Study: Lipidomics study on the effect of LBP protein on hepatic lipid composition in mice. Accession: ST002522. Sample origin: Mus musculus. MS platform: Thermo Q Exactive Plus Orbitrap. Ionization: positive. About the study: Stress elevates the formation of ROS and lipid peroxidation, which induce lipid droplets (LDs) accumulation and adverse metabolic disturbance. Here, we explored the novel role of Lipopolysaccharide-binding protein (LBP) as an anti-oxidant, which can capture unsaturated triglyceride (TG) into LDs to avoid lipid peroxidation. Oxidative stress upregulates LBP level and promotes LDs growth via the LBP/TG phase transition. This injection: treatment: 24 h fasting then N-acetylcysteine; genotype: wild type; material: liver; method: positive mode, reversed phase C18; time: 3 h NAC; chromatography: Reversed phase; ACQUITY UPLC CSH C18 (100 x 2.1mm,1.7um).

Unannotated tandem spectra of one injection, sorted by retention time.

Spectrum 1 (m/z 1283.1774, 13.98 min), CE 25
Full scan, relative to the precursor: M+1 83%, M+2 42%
tall, above 50% of base peak: 658.6096
short, below 15%: 647.5573

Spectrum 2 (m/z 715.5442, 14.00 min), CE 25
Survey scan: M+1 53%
tall, above 50% of base peak: 647.5575
short, below 15%: 90.9770

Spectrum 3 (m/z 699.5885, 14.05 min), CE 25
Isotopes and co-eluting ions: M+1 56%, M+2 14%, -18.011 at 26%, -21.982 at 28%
tall, above 50% of base peak: 699.5828
short, below 15%: 110.9424 119.0851 138.8179 144.9003 149.1310 174.8905 174.9043 244.9133 301.2118 301.2439 339.2869 369.3438 370.3529 488.0563 631.5543 681.6379

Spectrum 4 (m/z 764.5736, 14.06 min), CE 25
tall, above 50% of base peak: 102.1280 623.5027
short, below 15%: 81.0704 91.0545 95.0859 109.1010 313.2725

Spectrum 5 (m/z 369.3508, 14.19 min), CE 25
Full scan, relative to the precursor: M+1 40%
tall, above 50% of base peak: 369.3499
medium, 15-50%: 95.0859 109.1016 135.1165 147.1165 149.1326 161.1324
short, below 15%: 81.0703 83.0859 85.0288 93.0707 97.1015 105.0699 107.0861 119.0862 121.1012 123.1173 133.1016 163.1488 175.1481 189.1637 203.1794 215.1791 233.2268 243.2105 257.2265 259.2423 287.2720 301.2129 367.7582

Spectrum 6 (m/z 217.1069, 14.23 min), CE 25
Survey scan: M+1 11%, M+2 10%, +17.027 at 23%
tall, above 50% of base peak: 155.0699 173.0805 217.1057
medium, 15-50%: 111.0441
short, below 15%: 80.9484 83.0491 83.0857 89.0599 90.9767 101.0597 129.0545 132.9480 133.1004 135.1169 143.0694 147.1164 159.1163 161.1331 199.0959 199.1487

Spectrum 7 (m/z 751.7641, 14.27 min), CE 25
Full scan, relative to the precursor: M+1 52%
tall, above 50% of base peak: 102.1279
short, below 15%: 88.1124 264.2681 632.6336

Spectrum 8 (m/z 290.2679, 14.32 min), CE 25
tall, above 50% of base peak: 290.2678
short, below 15%: 91.0553 110.9490 122.0811 228.7808 242.2471

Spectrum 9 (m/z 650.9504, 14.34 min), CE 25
tall, above 50% of base peak: 264.2681
short, below 15%: 252.2681 282.2787 368.3885 614.6239 632.6338

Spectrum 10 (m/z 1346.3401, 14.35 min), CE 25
tall, above 50% of base peak: 264.2680 632.6337 633.6371
medium, 15-50%: 265.2719
short, below 15%: 77.9150 118.1311 144.9232 165.9267 184.0732 252.2673 282.2790 511.2686 602.6247 603.6131 614.6213 615.6243 672.6206 673.0797 673.6227 695.5352 696.5276 908.2017

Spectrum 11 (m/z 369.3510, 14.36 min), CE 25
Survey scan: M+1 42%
tall, above 50% of base peak: 369.3492
medium, 15-50%: 95.0858 135.1166 147.1167 161.1324
short, below 15%: 81.0702 83.0859 85.1017 97.1013 109.1011 111.1167 119.0850 121.1011 123.1166 133.1001 149.1323 151.1475 175.1478 182.9694 189.1635 201.1637 203.1787 215.1786 217.1957 219.2105 229.1951 233.2258 243.2108 273.2563 287.2728 301.2104

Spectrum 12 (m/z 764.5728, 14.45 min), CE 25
tall, above 50% of base peak: 102.1280
medium, 15-50%: 623.5029
short, below 15%: 81.0702 91.0547 95.0858 109.1015 131.0855 313.2721

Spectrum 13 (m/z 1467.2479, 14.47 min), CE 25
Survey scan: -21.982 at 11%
tall, above 50% of base peak: 672.6259 817.6094 818.6125
medium, 15-50%: 673.6294
short, below 15%: 81.0704 90.9543 95.0858 274.9703 379.2843 380.2883 599.5037 600.5053 601.5101

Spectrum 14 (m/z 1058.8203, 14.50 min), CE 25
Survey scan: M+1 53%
tall, above 50% of base peak: 310.3098
medium, 15-50%: 651.5341
short, below 15%: 605.5438

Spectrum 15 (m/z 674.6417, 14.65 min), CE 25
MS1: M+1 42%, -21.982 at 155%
tall, above 50% of base peak: 674.6404
short, below 15%: 168.6518

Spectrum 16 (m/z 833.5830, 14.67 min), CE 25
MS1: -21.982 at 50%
tall, above 50% of base peak: 184.0730
medium, 15-50%: 833.5734
short, below 15%: 81.0703 86.0969 146.9818 185.0767 301.2076 301.2467 355.0702 533.4565 575.4981 576.5059 599.5010 602.5219 650.5172 774.5013

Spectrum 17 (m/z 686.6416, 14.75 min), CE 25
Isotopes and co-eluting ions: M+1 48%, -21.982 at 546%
tall, above 50% of base peak: 686.6405
short, below 15%: 341.3046

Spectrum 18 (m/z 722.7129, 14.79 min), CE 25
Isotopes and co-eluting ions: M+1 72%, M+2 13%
tall, above 50% of base peak: 88.1125 102.1277 184.0740 264.2672 301.2345
medium, 15-50%: 89.0599 90.0182 282.2783 334.1452 534.4454 575.5048

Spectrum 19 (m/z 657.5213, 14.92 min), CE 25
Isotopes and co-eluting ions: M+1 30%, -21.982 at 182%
tall, above 50% of base peak: 289.1766 657.5203

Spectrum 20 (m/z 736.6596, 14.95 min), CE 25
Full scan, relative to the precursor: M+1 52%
tall, above 50% of base peak: 102.1279
short, below 15%: 85.1016 184.0730

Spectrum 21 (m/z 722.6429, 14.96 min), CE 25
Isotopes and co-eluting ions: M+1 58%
tall, above 50% of base peak: 88.1124
short, below 15%: 339.2887 423.3831 687.6303

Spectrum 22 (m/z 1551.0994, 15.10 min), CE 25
tall, above 50% of base peak: 102.1280
medium, 15-50%: 599.5028

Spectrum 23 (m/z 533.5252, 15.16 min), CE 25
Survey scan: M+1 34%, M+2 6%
tall, above 50% of base peak: 533.5248
short, below 15%: 133.3750

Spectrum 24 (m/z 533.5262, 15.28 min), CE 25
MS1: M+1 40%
tall, above 50% of base peak: 533.5255
short, below 15%: 301.2231 509.0135

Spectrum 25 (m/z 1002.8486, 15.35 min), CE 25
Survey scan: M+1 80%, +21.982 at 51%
tall, above 50% of base peak: 102.1280
short, below 15%: 85.1017 88.1124 184.0732

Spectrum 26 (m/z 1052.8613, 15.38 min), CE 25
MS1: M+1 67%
tall, above 50% of base peak: 102.1279
short, below 15%: 85.1015 184.0725

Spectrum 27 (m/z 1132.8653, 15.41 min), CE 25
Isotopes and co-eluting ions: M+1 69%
tall, above 50% of base peak: 506.3378
short, below 15%: 1132.8647

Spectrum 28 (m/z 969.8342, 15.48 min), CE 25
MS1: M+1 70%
tall, above 50% of base peak: 184.0730
short, below 15%: 86.0968 124.9997

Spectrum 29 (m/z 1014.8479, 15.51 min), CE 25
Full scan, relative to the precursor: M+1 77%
tall, above 50% of base peak: 88.1125
short, below 15%: 88.0763

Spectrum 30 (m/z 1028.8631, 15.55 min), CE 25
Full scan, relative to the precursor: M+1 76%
tall, above 50% of base peak: 102.1279
short, below 15%: 85.1015

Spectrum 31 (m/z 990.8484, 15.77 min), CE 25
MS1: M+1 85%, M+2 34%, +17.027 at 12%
tall, above 50% of base peak: 88.1124
short, below 15%: 88.0760 102.1279

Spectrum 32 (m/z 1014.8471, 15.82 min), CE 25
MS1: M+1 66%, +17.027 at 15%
tall, above 50% of base peak: 88.1124
short, below 15%: 88.0761

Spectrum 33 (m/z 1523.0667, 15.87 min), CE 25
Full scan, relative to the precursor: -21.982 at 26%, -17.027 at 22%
tall, above 50% of base peak: 627.5333
short, below 15%: 81.0703 93.0702 95.0858 109.1013 121.1011 123.1167 263.2360 291.2674 599.5020 628.5357

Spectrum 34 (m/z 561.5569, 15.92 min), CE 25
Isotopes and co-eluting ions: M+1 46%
tall, above 50% of base peak: 561.5565
short, below 15%: 140.3824 301.2378

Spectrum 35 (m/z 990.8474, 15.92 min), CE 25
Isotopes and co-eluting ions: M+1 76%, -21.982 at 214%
tall, above 50% of base peak: 88.1124
short, below 15%: 88.0761

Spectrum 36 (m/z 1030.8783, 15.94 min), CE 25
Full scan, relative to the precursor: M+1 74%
tall, above 50% of base peak: 102.1279

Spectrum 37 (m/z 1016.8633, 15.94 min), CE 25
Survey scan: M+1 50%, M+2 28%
tall, above 50% of base peak: 88.1124
short, below 15%: 88.0763

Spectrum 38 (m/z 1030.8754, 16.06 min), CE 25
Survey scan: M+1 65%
tall, above 50% of base peak: 102.1280
short, below 15%: 85.1016

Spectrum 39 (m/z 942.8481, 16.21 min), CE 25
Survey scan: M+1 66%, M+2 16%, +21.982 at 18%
tall, above 50% of base peak: 88.1124
short, below 15%: 88.0762

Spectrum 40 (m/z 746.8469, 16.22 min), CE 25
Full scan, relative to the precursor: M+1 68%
tall, above 50% of base peak: 746.8461
short, below 15%: 82.9805 82.9868 89.0599 133.0856 184.0731 605.5468
